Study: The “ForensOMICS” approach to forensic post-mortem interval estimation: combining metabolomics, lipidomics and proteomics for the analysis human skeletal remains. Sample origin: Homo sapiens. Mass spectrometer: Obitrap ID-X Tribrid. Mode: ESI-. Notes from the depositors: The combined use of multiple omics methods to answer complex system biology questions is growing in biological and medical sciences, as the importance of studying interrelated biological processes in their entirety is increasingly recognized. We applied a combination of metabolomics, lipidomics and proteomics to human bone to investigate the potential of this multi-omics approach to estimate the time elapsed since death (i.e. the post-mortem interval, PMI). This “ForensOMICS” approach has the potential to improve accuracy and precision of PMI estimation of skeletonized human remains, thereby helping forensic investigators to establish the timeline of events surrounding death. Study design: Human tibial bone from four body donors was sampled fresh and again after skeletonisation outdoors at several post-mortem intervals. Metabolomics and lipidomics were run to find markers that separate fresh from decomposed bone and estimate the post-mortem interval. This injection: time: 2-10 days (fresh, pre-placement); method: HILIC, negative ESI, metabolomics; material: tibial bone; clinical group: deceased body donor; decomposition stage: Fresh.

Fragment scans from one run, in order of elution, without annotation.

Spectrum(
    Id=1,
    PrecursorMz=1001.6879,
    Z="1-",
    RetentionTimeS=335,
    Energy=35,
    mz=[98.905,188.048,223.739,281.247,300.810,320.726,355.122,413.491,437.359,440.429,512.096,660.708,732.290,932.817],
    y=[46.34,61.08,64.31,100.00,82.47,81.88,78.47,74.56,86.43,91.46,87.01,87.01,98.10,83.20]
)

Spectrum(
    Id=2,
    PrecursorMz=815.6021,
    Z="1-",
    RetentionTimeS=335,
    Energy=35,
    mz=[114.151,164.180,197.117,253.216,281.248,364.898,475.946,719.320,815.600],
    y=[13.70,19.26,23.03,30.69,24.11,22.66,22.73,23.14,100.00]
)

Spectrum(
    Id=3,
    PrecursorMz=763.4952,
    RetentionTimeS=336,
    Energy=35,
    mz=[86.123,95.933,112.985,242.044,253.084,324.266,478.033,569.111,627.518,701.539,703.536,717.570],
    y=[4.79,6.14,16.49,10.16,11.54,8.99,10.69,10.98,100.00,12.32,19.65,35.96]
)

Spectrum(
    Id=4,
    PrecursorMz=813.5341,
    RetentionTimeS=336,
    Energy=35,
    mz=[92.859,112.985,120.934,130.088,164.868,352.158,414.327,452.699,685.527],
    y=[35.52,100.00,31.91,40.89,45.65,47.39,52.73,52.20,66.21]
)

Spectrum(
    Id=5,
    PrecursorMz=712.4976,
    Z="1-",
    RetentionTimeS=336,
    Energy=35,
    mz=[93.980,129.844,142.181,179.208,238.805],
    y=[97.31,99.27,99.12,100.00,91.11]
)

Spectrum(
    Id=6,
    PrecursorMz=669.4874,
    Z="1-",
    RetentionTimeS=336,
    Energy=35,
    mz=[135.842,136.845,254.116,325.238,370.364,372.782,388.188,407.499,514.933,556.603],
    y=[81.59,68.21,95.26,91.99,76.46,75.73,68.75,81.10,100.00,89.84]
)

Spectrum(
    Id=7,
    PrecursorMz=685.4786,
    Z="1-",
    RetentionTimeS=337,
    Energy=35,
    mz=[112.985,123.936,397.027,508.325,640.419],
    y=[23.84,32.08,25.24,100.00,82.91]
)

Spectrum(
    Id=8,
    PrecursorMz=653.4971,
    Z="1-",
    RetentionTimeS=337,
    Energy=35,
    mz=[78.923,162.208,284.711,296.836,306.684,436.187,475.547],
    y=[69.78,82.91,82.71,85.11,83.84,85.01,100.00]
)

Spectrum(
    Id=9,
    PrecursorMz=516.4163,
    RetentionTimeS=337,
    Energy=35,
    mz=[174.955,298.149,378.283,473.548],
    y=[100.00,75.68,86.23,99.95]
)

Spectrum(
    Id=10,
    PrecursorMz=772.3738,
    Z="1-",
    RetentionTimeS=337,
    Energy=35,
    mz=[98.018,100.933,100.936,115.142,115.920,120.948,125.155,158.974,171.909,189.869,297.888,331.768,399.931,462.284,594.383,726.476],
    y=[11.05,78.37,13.54,13.31,47.83,14.01,13.27,78.17,15.76,18.31,23.35,19.08,19.52,78.27,100.00,58.25]
)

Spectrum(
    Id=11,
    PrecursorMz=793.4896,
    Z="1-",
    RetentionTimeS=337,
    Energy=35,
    mz=[97.044,100.933,115.920,147.870,158.975,169.889,190.865,191.924,224.172,225.968,330.174,484.872],
    y=[11.91,70.80,33.13,19.04,100.00,16.75,17.25,18.37,22.99,21.92,19.48,20.26]
)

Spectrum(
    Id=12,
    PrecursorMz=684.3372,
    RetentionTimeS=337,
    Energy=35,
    mz=[93.891,112.985,136.971,227.888,364.677,389.352,399.811,434.497,468.875,505.319,506.320,582.355,638.416],
    y=[23.66,82.08,26.12,27.83,25.93,30.64,28.56,29.66,29.86,34.28,100.00,26.73,75.49]
)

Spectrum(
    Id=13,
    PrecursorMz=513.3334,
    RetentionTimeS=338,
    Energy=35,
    mz=[77.009,104.953,156.881,308.914,468.978],
    y=[76.27,100.00,54.54,70.80,64.11]
)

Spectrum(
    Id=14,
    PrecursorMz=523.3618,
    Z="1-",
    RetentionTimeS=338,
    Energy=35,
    mz=[112.985,162.813,189.087,312.819,326.329,333.936,391.232,468.459,471.470],
    y=[100.00,88.18,86.82,82.57,86.91,86.87,83.06,78.47,83.35]
)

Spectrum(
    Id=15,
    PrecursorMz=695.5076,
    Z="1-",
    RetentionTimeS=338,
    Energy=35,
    mz=[123.891,128.006,153.100,179.213,214.925,281.247,285.848,293.210,408.131],
    y=[40.48,31.81,35.16,32.98,35.33,100.00,35.72,71.58,39.97]
)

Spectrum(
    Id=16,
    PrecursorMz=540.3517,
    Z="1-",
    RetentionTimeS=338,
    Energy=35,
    mz=[80.746,106.228,126.517,173.407,271.303,289.749,505.424],
    y=[13.40,13.73,13.28,100.00,16.59,14.04,13.20]
)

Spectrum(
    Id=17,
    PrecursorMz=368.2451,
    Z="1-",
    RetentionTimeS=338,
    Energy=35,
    mz=[69.913,90.918,183.049,199.044,224.076,226.168,268.066,283.012,292.109,296.097,324.092,331.359],
    y=[10.94,12.03,15.47,27.42,42.02,12.99,13.07,12.18,11.79,48.66,100.00,11.68]
)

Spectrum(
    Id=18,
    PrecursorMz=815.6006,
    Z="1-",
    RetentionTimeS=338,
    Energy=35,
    mz=[93.069,94.062,106.049,197.117,252.089,281.247,480.817,554.645,815.600],
    y=[9.16,8.28,9.39,20.72,16.97,33.76,18.87,18.20,100.00]
)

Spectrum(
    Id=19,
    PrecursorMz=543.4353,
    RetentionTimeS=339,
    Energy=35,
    mz=[74.933,85.877,106.081,109.958,128.970,211.063],
    y=[49.44,43.36,50.05,42.53,44.73,100.00]
)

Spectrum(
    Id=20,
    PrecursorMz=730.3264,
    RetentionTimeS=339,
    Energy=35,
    mz=[100.934,114.895,115.921,128.998,158.969,158.976,375.240,462.288,552.338,594.385,684.435],
    y=[47.66,13.10,27.47,13.04,14.99,57.37,13.00,100.00,89.50,80.57,87.40]
)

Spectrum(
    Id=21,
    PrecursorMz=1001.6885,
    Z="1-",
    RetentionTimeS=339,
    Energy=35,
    mz=[103.906,118.002,158.993,210.943,246.085,262.966,263.960,282.303,310.092,476.977,929.304],
    y=[54.35,63.38,85.35,78.22,92.92,79.93,91.75,78.12,85.84,100.00,89.31]
)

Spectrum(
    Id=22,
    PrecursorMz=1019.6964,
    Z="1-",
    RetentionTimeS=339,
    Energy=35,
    mz=[100.880,117.143,155.886,215.015,376.289,1006.015],
    y=[43.33,63.33,74.56,71.00,100.00,93.80]
)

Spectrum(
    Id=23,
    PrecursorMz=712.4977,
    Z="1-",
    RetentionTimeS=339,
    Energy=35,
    mz=[112.892,123.956,387.118,455.129,517.377,637.292],
    y=[90.82,86.96,94.24,100.00,98.14,85.16]
)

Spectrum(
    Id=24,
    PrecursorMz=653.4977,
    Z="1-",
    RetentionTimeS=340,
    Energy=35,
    mz=[86.043,130.139,162.027,205.816,304.838,325.823,572.847],
    y=[100.00,85.55,74.07,82.08,77.29,93.90,79.88]
)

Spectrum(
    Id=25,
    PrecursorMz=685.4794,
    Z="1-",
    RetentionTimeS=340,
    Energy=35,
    mz=[254.849,284.852,319.237,320.657,341.946,401.063,465.193,468.409,475.061,508.323,632.935,640.419,649.668],
    y=[40.01,43.87,35.11,35.91,39.38,38.62,33.54,37.87,36.33,100.00,40.38,76.81,42.90]
)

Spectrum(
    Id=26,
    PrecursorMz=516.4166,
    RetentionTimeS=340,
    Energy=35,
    mz=[72.873,73.643,78.487,81.074,97.696,104.814,106.252,108.770,123.926,124.708,128.186,173.399,173.408,403.286,457.648],
    y=[8.97,7.10,9.28,8.17,7.86,7.59,8.99,7.75,6.87,7.61,7.42,16.27,100.00,7.20,8.48]
)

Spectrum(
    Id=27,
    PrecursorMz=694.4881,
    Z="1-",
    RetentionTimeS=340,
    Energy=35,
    mz=[101.020,123.903,245.944,303.296,531.079],
    y=[72.07,98.19,70.61,87.99,100.00]
)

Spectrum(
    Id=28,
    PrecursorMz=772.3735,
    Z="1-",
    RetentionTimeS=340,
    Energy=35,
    mz=[91.990,92.974,95.100,100.933,115.920,158.974,159.928,183.904,226.802,267.035,285.102,314.819,326.890,419.322,422.888,443.406,462.284,473.342,594.381,726.475,757.148],
    y=[7.56,7.96,9.32,47.02,40.45,69.87,14.73,13.18,17.07,14.67,17.68,16.42,14.61,18.64,16.46,16.47,75.54,16.66,100.00,47.22,16.16]
)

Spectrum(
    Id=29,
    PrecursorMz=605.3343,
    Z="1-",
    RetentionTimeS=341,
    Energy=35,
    mz=[85.009,92.065,100.933,103.124,108.994,115.920,158.975,436.696,453.358,465.102,482.179,489.857,556.786],
    y=[16.87,15.28,75.29,16.72,14.92,56.64,100.00,18.14,18.68,15.36,17.00,16.52,19.21]
)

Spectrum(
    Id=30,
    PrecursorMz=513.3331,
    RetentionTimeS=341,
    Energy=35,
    mz=[100.989,106.056,132.997,203.252,382.424,445.372],
    y=[83.79,83.06,100.00,85.79,91.21,95.07]
)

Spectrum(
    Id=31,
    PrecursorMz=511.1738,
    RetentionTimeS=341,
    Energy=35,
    mz=[102.956,112.985,121.015,180.070,183.049,213.936,238.931,315.061,333.072,350.064,377.217,406.154,465.168],
    y=[42.70,19.97,16.03,17.86,13.87,14.66,20.72,33.89,100.00,17.69,19.90,16.93,94.82]
)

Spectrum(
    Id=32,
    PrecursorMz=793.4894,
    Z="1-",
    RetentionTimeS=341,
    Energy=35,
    mz=[88.039,93.112,93.875,96.990,100.933,102.888,115.920,116.031,134.035,136.120,158.974,163.159,171.828,185.003,326.726,377.151,486.996,658.375],
    y=[24.49,24.79,26.12,25.32,100.00,29.37,56.54,32.42,32.67,40.84,51.03,40.80,41.14,38.82,47.75,40.92,46.12,50.15]
)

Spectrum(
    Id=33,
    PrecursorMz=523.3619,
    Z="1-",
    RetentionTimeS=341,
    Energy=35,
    mz=[112.985,174.073,240.948,288.718,305.244,310.268,481.788],
    y=[100.00,61.87,56.88,62.11,57.23,80.71,59.38]
)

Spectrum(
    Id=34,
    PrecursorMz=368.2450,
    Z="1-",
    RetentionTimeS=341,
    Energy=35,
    mz=[67.099,123.940,199.045,224.076,268.067,296.097,296.714,324.091],
    y=[12.01,13.96,14.53,83.40,22.27,34.64,14.82,100.00]
)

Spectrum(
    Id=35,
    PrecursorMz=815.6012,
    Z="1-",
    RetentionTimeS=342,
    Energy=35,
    mz=[87.877,107.066,123.926,123.931,163.112,254.093,255.230,264.111,268.921,275.865,281.246,366.369,425.859,541.885,772.459,775.231,810.038,815.601],
    y=[6.43,8.37,14.89,13.68,16.59,14.78,14.33,15.53,15.20,14.21,14.79,15.86,15.97,17.58,16.41,15.47,15.17,100.00]
)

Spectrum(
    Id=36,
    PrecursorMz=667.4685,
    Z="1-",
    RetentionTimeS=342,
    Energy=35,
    mz=[80.030,131.123,150.062,408.672],
    y=[88.48,84.96,87.06,100.00]
)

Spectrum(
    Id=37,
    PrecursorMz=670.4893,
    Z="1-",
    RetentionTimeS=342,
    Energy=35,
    mz=[93.084,123.890,266.055,314.088,516.809],
    y=[87.16,100.00,84.91,80.81,94.09]
)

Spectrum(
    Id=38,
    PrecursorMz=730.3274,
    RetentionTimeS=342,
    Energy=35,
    mz=[100.934,115.920,143.868,158.976,184.898,192.821,234.875,462.288,495.315,552.338,594.385,684.435],
    y=[27.12,23.89,9.57,37.79,9.16,9.11,9.24,77.00,11.65,100.00,61.96,90.58]
)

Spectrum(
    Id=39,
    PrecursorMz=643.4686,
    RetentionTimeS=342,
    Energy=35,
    mz=[84.968,184.165,307.908,434.993,465.271,492.740,507.317,571.179,597.370,624.213],
    y=[38.62,39.82,39.94,40.41,55.08,36.55,85.45,37.13,100.00,36.82]
)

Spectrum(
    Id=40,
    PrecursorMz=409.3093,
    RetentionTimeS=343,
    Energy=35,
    mz=[118.116,176.111,256.775,264.280,272.241,391.233,409.309],
    y=[4.95,4.68,4.73,5.12,5.69,7.34,100.00]
)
